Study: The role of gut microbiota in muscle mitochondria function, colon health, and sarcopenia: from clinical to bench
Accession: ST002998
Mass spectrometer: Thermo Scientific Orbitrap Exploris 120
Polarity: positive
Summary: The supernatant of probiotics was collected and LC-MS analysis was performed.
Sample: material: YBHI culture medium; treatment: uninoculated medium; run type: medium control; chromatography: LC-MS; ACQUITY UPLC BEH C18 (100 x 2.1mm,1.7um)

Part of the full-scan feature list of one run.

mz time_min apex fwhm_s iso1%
423.2 3.72 2.4e6 9 -
661.3 3.72 1.7e6 3 33
218.1 3.72 1.4e6 3 -
690.7 3.72 1.2e6 4 42
578.2 3.72 1.1e6 3 40
1035.0 3.72 9.8e5 5 59
268.2 3.72 9.3e5 3 -
589.3 3.72 8.5e5 5 -
476.2 3.72 8.4e5 7 -
401.2 3.72 8.0e5 5 -
112.1 3.72 6.5e5 6 -
833.9 3.72 5.7e5 6 -
683.3 3.72 5.4e5 5 -
736.4 3.72 5.2e5 7 -
811.4 3.72 5.1e5 4 -
469.2 3.72 4.8e5 7 -
483.2 3.72 4.6e5 4 -
495.3 3.72 4.4e5 5 -
769.9 3.72 4.2e5 5 -
290.1 3.72 4.1e5 4 -
368.2 3.72 4.1e5 3 -
994.4 3.72 3.8e5 3 -
655.3 3.72 3.7e5 3 -
851.4 3.72 3.5e5 5 76
555.3 3.72 3.4e5 4 -
942.5 3.72 3.2e5 4 -
584.4 3.72 3.0e5 7 -
925.6 3.73 2.8e6 3 -
472.2 3.73 2.5e6 5 21
568.3 3.73 2.1e6 4 34
301.1 3.73 1.6e6 3 -
513.2 3.73 1.5e6 3 -
613.1 3.73 1.3e6 3 -
416.3 3.73 1.1e6 6 -
650.4 3.73 1.1e6 3 -
387.2 3.73 8.7e5 11 -
687.8 3.73 8.3e5 3 -
650.9 3.73 8.0e5 3 -
225.1 3.73 7.1e5 4 -
691.0 3.73 7.0e5 5 -
557.3 3.73 6.9e5 3 -
494.2 3.73 6.9e5 8 -
435.2 3.73 5.3e5 6 -
624.8 3.73 5.3e5 3 -
1082.5 3.73 4.8e5 5 66
830.4 3.73 4.8e5 4 -
840.4 3.73 4.1e5 4 -
171.1 3.73 3.4e5 15 -
190.1 3.74 3.5e6 3 8
402.2 3.74 2.2e6 3 -
173.1 3.74 2.1e6 4 -
227.1 3.74 1.9e6 3 -
373.2 3.74 1.4e6 5 -
474.3 3.74 8.3e5 4 -
688.3 3.74 7.1e5 3 -
480.2 3.74 4.1e5 10 -
128.1 3.74 3.3e5 15 -
792.4 3.74 2.7e5 5 -
844.4 3.74 2.5e5 5 -
570.2 3.76 1.8e6 4 -
691.3 3.76 1.5e6 6 40
283.0 3.76 1.2e6 3 -
468.2 3.76 1.2e6 3 -
533.2 3.76 1.2e6 3 41
691.9 3.76 1.2e6 3 -
245.1 3.76 9.1e5 5 -
773.4 3.76 6.7e5 3 -
760.4 3.76 6.5e5 5 -
891.4 3.76 4.2e5 3 79
284.2 3.76 4.1e5 3 -
544.3 3.76 3.3e5 12 -
702.9 3.76 2.6e5 5 -
278.2 3.77 2.7e6 3 -
83.2 3.77 2.6e6 3 -
223.6 3.77 1.8e6 3 -
388.3 3.77 1.6e6 3 -
462.2 3.77 1.2e6 4 -
590.1 3.77 1.2e6 3 -
83.3 3.77 1.0e6 4 -
556.3 3.77 9.2e5 5 -
770.4 3.77 8.6e5 4 -
614.4 3.77 8.3e5 3 28
632.8 3.77 7.9e5 3 -
648.3 3.77 6.5e5 5 -
224.1 3.77 5.7e5 5 -
623.2 3.77 5.2e5 10 -
766.4 3.77 4.3e5 6 -
961.5 3.77 3.4e5 7 -
902.4 3.77 3.1e5 3 -
618.3 3.77 3.0e5 11 -
574.2 3.78 2.5e6 3 -
374.7 3.78 1.6e6 3 -
343.1 3.78 1.5e6 5 -
633.3 3.78 5.8e5 6 -
548.3 3.78 4.7e5 3 -
566.3 3.78 2.9e5 4 -
698.3 3.79 2.5e6 3 -
575.3 3.79 2.3e6 4 -
451.2 3.79 2.2e6 3 -
659.3 3.79 1.4e6 3 -
428.3 3.79 1.2e6 6 -
613.3 3.79 1.2e6 3 28
703.3 3.79 1.0e6 5 43
734.9 3.79 5.2e5 5 62
697.3 3.79 4.2e5 3 -
654.3 3.79 4.2e5 3 -
269.0 3.80 2.7e6 3 -
296.1 3.80 2.4e6 3 -
622.2 3.80 1.7e6 3 -
458.2 3.80 1.5e6 9 -
885.4 3.80 1.2e6 3 42
184.1 3.80 9.5e5 3 -
125.0 3.80 8.6e5 3 -
504.2 3.80 7.6e5 5 -
735.4 3.80 7.4e5 4 -
787.4 3.80 6.9e5 3 -
127.0 3.80 6.7e5 7 -
649.3 3.80 5.7e5 5 -
652.8 3.80 5.3e5 3 -
653.3 3.80 3.9e5 9 -
74.0 3.80 3.5e5 3 -
97.0 3.80 3.4e5 4 -
71.1 3.80 3.3e5 5 -
645.3 3.81 3.2e6 4 -
555.3 3.81 2.7e6 6 -
330.1 3.81 2.3e6 5 -
926.5 3.81 2.0e6 5 42
145.0 3.81 1.7e6 5 -
488.3 3.81 9.4e5 8 -
71.3 3.81 4.8e5 3 -
113.1 3.81 3.3e5 3 -
937.5 3.81 2.9e5 4 -
374.2 3.82 2.6e6 13 -
926.0 3.82 2.5e6 4 45
543.3 3.82 2.2e6 3 -
299.0 3.82 2.2e6 3 -
680.0 3.82 2.2e6 5 -
679.7 3.82 2.1e6 5 28
403.2 3.82 2.0e6 4 -
680.3 3.82 1.5e6 5 -
547.3 3.82 1.3e6 5 -
729.3 3.82 1.1e6 3 -
146.1 3.82 9.4e5 3 -
542.2 3.82 8.8e5 4 -
693.3 3.82 5.7e5 2 -
1030.5 3.82 5.6e5 6 -
636.3 3.82 4.5e5 7 -
1030.0 3.82 4.3e5 5 -
879.4 3.82 4.3e5 5 -
618.0 3.82 4.3e5 3 -
115.1 3.82 3.4e5 4 -
384.2 3.83 3.4e6 3 -
707.2 3.83 2.9e6 5 25
507.2 3.83 2.8e6 3 26
444.3 3.83 1.8e6 7 -
342.1 3.83 1.7e6 7 -
381.1 3.83 1.4e6 9 -
600.2 3.83 1.4e6 3 -
302.2 3.83 1.2e6 3 -
474.3 3.83 1.1e6 4 -
85.0 3.83 1.1e6 6 -
1056.6 3.83 1.0e6 3 -
825.4 3.83 9.8e5 3 73
685.2 3.83 9.7e5 2 -
443.7 3.83 8.8e5 5 -
391.2 3.83 7.3e5 8 -
499.2 3.83 7.0e5 4 -
702.3 3.83 6.7e5 3 -
871.5 3.83 3.3e5 3 -
170.1 3.83 3.1e5 7 -
270.2 3.84 3.1e6 5 -
435.2 3.84 3.1e6 3 42
303.2 3.84 3.0e6 3 -
475.2 3.84 2.0e6 4 -
595.3 3.84 1.8e6 3 -
198.1 3.84 1.7e6 3 -
500.3 3.84 1.1e6 5 -
780.5 3.84 1.0e6 5 43
671.3 3.84 9.5e5 4 -
370.2 3.84 9.2e5 3 -
283.1 3.84 8.8e5 3 -
252.1 3.84 8.7e5 11 -
551.3 3.84 8.6e5 3 -
651.3 3.84 8.1e5 3 -
481.2 3.84 7.4e5 6 -
400.2 3.84 5.7e5 5 -
860.9 3.84 4.1e5 3 -
425.3 3.84 3.2e5 7 -
340.1 3.84 2.7e5 5 -
331.2 3.85 3.5e6 3 -
406.1 3.85 3.0e6 3 20
409.2 3.85 2.2e6 7 -
503.2 3.85 1.7e6 3 -
234.1 3.85 1.5e6 14 -
652.3 3.85 1.3e6 3 -
310.2 3.85 1.3e6 4 -
818.4 3.85 1.0e6 4 60
898.5 3.85 1.0e6 3 -
203.1 3.85 9.8e5 3 -
238.0 3.85 9.4e5 5 -
